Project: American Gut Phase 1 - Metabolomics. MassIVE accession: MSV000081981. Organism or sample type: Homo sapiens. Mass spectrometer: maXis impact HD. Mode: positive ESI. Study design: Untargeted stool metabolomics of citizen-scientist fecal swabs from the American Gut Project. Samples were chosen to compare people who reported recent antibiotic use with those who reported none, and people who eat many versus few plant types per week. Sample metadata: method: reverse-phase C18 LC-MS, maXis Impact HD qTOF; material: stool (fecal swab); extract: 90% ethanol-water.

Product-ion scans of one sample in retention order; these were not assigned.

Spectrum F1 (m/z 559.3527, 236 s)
(89.0591 6); (125.0975 3); (133.0869 7); (197.1190 7); (215.1273 100); (216.1302 14); (259.1534 15); (285.1713 2); (303.1817 11); (347.2067 6); (391.2335 2); (523.3096 25); (524.3138 10); (541.3178 26); (542.3265 7); (557.3198 3); (557.6411 2); (559.3547 15)

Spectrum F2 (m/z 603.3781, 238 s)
(89.0587 6); (133.0854 9); (197.1166 4); (215.1279 100); (216.1301 12); (241.1442 2); (259.1546 17); (303.1807 13); (304.1835 3); (347.2074 6); (391.2388 3); (435.2625 2); (567.3393 16); (568.3415 3); (585.3480 20); (586.3514 4); (587.3547 3); (603.3790 18)

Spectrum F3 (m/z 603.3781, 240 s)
(89.0590 10); (125.0960 3); (133.0858 13); (171.1027 4); (177.1147 4); (197.1171 6); (215.1276 100); (216.1321 10); (259.1527 15); (303.1785 10); (347.2107 8); (567.3358 11); (568.3369 4); (585.3475 11); (586.3495 8); (601.3384 4); (601.6741 6); (603.3779 24)

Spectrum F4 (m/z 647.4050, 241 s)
(89.0606 7); (125.0976 3); (133.0850 9); (177.1106 3); (197.1166 5); (215.1280 100); (216.1315 10); (241.1458 3); (259.1539 12); (303.1809 13); (347.2104 5); (348.2060 2); (391.2314 3); (611.3647 15); (612.3649 5); (629.3749 14); (630.3741 7); (647.4045 32)

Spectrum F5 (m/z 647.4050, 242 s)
(89.0592 11); (133.0858 11); (177.1105 5); (197.1169 4); (215.1274 100); (216.1328 12); (241.1432 5); (259.1545 20); (303.1800 12); (304.1857 5); (347.2047 7); (391.2327 3); (523.3116 2); (611.3637 12); (612.3688 5); (629.3717 24); (630.3795 5); (647.4041 32)

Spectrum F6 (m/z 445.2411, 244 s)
(125.0221 6); (159.1024 9); (161.0960 9); (163.0729 9); (211.0726 10); (211.1349 8); (235.1289 6); (255.1673 7); (327.0496 7); (329.2374 6); (381.2805 6); (385.1153 12); (410.2892 7); (428.3133 41); (430.3311 100); (431.3371 8); (433.9827 8); (443.2574 8)

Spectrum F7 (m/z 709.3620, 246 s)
(89.0570 5); (133.0857 10); (216.1260 5); (328.1027 5); (394.2305 5); (399.1899 5); (412.7555 6); (426.1443 5); (446.1603 5); (543.1954 7); (579.9500 5); (599.1165 5); (646.6996 5); (658.2278 6); (667.2300 6); (706.4398 6); (707.3696 5); (709.3629 100)

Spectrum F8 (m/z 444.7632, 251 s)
(133.0826 41); (149.0303 24); (193.0507 20); (207.0551 27); (215.1298 100); (237.0757 42); (273.1533 26); (340.2237 19); (361.2047 25); (425.3129 33); (427.2393 79); (427.7432 25); (427.7727 32); (428.3195 100); (429.3138 23); (435.1729 26); (435.4246 21); (442.2052 21)

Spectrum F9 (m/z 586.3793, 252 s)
(80.0557 9); (89.0605 20); (133.0847 20); (147.0515 7); (177.1119 20); (188.0998 8); (199.1045 9); (199.1338 100); (200.1353 13); (202.1186 5); (221.1433 7); (236.1314 8); (329.1671 5); (421.2632 5); (507.3264 7); (551.3343 18); (552.3593 7); (586.3830 52)

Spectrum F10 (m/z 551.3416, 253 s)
(89.0584 5); (102.0665 5); (143.0862 6); (161.1284 5); (164.1115 5); (199.0763 8); (199.1038 7); (199.1326 100); (200.1347 23); (225.1640 6); (229.1541 7); (287.1783 6); (328.6783 7); (429.2353 5); (543.2936 5); (548.3134 21); (549.3221 9); (551.3359 6)

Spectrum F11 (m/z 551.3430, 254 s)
(87.0461 10); (89.0592 15); (119.0857 5); (124.0822 6); (133.0871 9); (134.0944 5); (185.0916 5); (191.1602 6); (199.1341 100); (200.1046 5); (200.1353 14); (243.1565 15); (301.1839 7); (426.2828 7); (452.4558 5); (545.7908 6); (548.3220 13); (549.3862 6)

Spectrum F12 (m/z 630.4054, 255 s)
(89.0588 8); (124.0792 3); (133.0867 19); (177.1107 8); (199.1328 100); (200.1360 9); (205.1021 4); (221.1333 3); (229.1427 4); (287.1825 5); (310.1089 5); (362.1964 4); (401.0236 4); (420.2644 6); (426.1137 3); (578.3503 4); (595.3712 10); (630.4049 52)

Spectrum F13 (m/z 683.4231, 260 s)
(79.0528 8); (133.0869 17); (189.1004 8); (199.1332 100); (200.1349 9); (243.1547 13); (244.1756 8); (246.7821 11); (267.1064 10); (269.2006 8); (287.1931 10); (306.6737 9); (342.1814 8); (392.1837 9); (600.3848 10); (680.3791 25); (681.2824 11); (681.3893 11)

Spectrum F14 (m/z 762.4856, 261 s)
(89.0580 10); (131.0733 6); (133.0857 9); (149.0964 7); (199.1316 100); (200.1371 12); (211.1568 6); (285.2194 6); (339.2528 6); (345.1794 8); (363.1361 6); (375.1967 6); (391.9330 6); (448.0569 6); (467.2164 6); (596.3489 6); (683.4150 6); (742.1230 6)

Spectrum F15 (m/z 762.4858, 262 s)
(89.0591 15); (177.1104 22); (199.0347 9); (199.1326 100); (200.0247 8); (200.1393 26); (225.0946 8); (243.1313 8); (243.1581 13); (275.0995 8); (343.2244 8); (403.1317 8); (479.2438 9); (530.4260 9); (669.1791 9); (688.4113 9); (760.4767 18); (762.4967 75)

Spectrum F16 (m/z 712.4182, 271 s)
(89.0591 9); (119.0878 6); (145.0865 6); (179.0162 5); (193.0521 11); (359.0840 5); (385.0942 9); (395.0208 6); (402.4665 6); (505.2378 6); (513.0985 6); (595.3479 7); (596.3392 6); (641.4478 7); (708.4891 7); (709.3163 7); (710.4012 6); (712.4203 100)

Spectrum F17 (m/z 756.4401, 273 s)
(133.0868 41); (146.0216 29); (243.1531 58); (248.9160 34); (258.9480 31); (283.1496 32); (303.1688 30); (385.0920 45); (429.1136 100); (430.1045 45); (463.1313 46); (518.1451 30); (526.2506 30); (650.9768 30); (673.0462 30); (674.4505 38); (677.1899 41); (719.7360 32)

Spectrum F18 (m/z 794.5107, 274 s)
(89.0585 12); (143.1063 100); (144.1077 9); (149.0228 10); (204.1009 9); (256.1876 10); (283.1255 8); (299.1775 11); (310.1273 9); (399.2314 10); (409.2060 8); (457.2369 9); (540.1204 11); (645.7451 10); (791.3101 12); (792.4857 11); (792.9672 11); (794.5071 52)

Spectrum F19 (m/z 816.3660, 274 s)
(107.0678 21); (131.0901 24); (149.0238 30); (237.0798 23); (242.1781 23); (267.1940 21); (281.1003 37); (312.9254 21); (385.0898 69); (429.1065 44); (430.1216 42); (473.1531 27); (518.1713 26); (686.1520 23); (797.4254 27); (799.3418 47); (813.5078 22); (816.3646 100)

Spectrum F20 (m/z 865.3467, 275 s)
(85.0662 7); (177.1079 7); (237.0791 7); (413.2055 10); (423.0833 7); (430.1230 9); (463.2689 8); (473.1401 9); (663.1143 8); (713.8017 7); (749.4341 7); (795.6492 8); (844.3566 8); (861.4220 11); (862.3885 7); (862.4536 8); (863.3962 15); (865.3436 100)

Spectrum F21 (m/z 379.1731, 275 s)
(85.0641 6); (89.0558 6); (116.0704 5); (135.0268 5); (143.1084 6); (227.2038 6); (242.1790 8); (256.0945 5); (259.1187 6); (275.2281 8); (301.1621 10); (319.1502 13); (320.1611 11); (321.1700 9); (342.2658 6); (376.8723 7); (377.6586 6); (379.1756 100)

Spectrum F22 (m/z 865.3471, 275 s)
(89.0582 12); (135.1189 8); (159.0093 8); (193.1249 7); (240.1333 8); (274.9473 7); (317.0823 8); (401.2405 8); (429.1106 9); (631.9846 8); (743.2993 7); (770.7284 9); (845.3561 8); (861.4250 7); (862.3970 11); (863.3923 11); (863.4222 11); (865.3535 100)

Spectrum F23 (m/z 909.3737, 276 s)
(133.0579 7); (149.0987 6); (165.0933 7); (365.1511 6); (387.0827 7); (429.1198 17); (499.9955 7); (513.2587 6); (516.1463 6); (603.3079 7); (736.5583 6); (809.1099 7); (829.3860 6); (897.0953 8); (905.4305 16); (906.4482 10); (907.4658 8); (909.3782 100)

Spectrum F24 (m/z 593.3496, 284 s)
(133.0863 29); (151.1002 10); (175.1005 14); (217.1113 11); (220.1192 10); (229.1442 10); (243.1550 19); (244.9824 9); (309.1571 11); (405.1731 16); (433.2202 12); (445.2541 12); (547.0024 10); (587.0928 17); (590.3069 10); (591.3018 12); (591.3763 100); (593.3532 58)

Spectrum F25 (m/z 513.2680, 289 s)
(85.0631 6); (89.0606 7); (109.0985 5); (133.0827 6); (137.0750 6); (200.0966 5); (221.1339 6); (226.8976 5); (242.1100 8); (298.7175 7); (373.2093 6); (405.2438 7); (413.2607 5); (443.2674 5); (456.7276 5); (492.2968 6); (511.2596 6); (513.2652 100)

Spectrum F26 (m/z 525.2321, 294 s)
(83.0099 7); (89.0594 10); (133.0947 6); (143.0866 11); (145.0998 8); (161.1329 8); (190.9675 6); (203.1479 7); (241.1824 8); (323.1824 7); (345.1488 8); (357.1547 6); (369.1760 6); (405.1859 13); (465.2078 12); (491.7018 7); (494.2935 7); (525.2352 100)

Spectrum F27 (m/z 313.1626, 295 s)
(123.1200 2); (137.0792 2); (139.0376 2); (145.0957 3); (151.1145 3); (190.0497 2); (209.1153 5); (210.1209 3); (237.1124 11); (238.0699 2); (238.1120 3); (283.1768 3); (284.0947 3); (293.1876 3); (293.2163 3); (297.1604 3); (311.1817 4); (313.1637 100)

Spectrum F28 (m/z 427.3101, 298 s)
(89.0592 2); (133.0840 2); (171.1380 100); (172.1420 10); (409.2797 15); (410.2791 3)

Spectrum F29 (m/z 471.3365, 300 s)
(89.0593 3); (133.0852 3); (171.1381 100); (172.1418 10); (177.1131 2); (453.3063 19); (454.3109 6); (471.3351 3)

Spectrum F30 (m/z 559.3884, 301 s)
(89.0597 4); (133.0857 5); (171.1380 100); (172.1416 12); (541.3580 20); (542.3625 6); (559.3879 11)
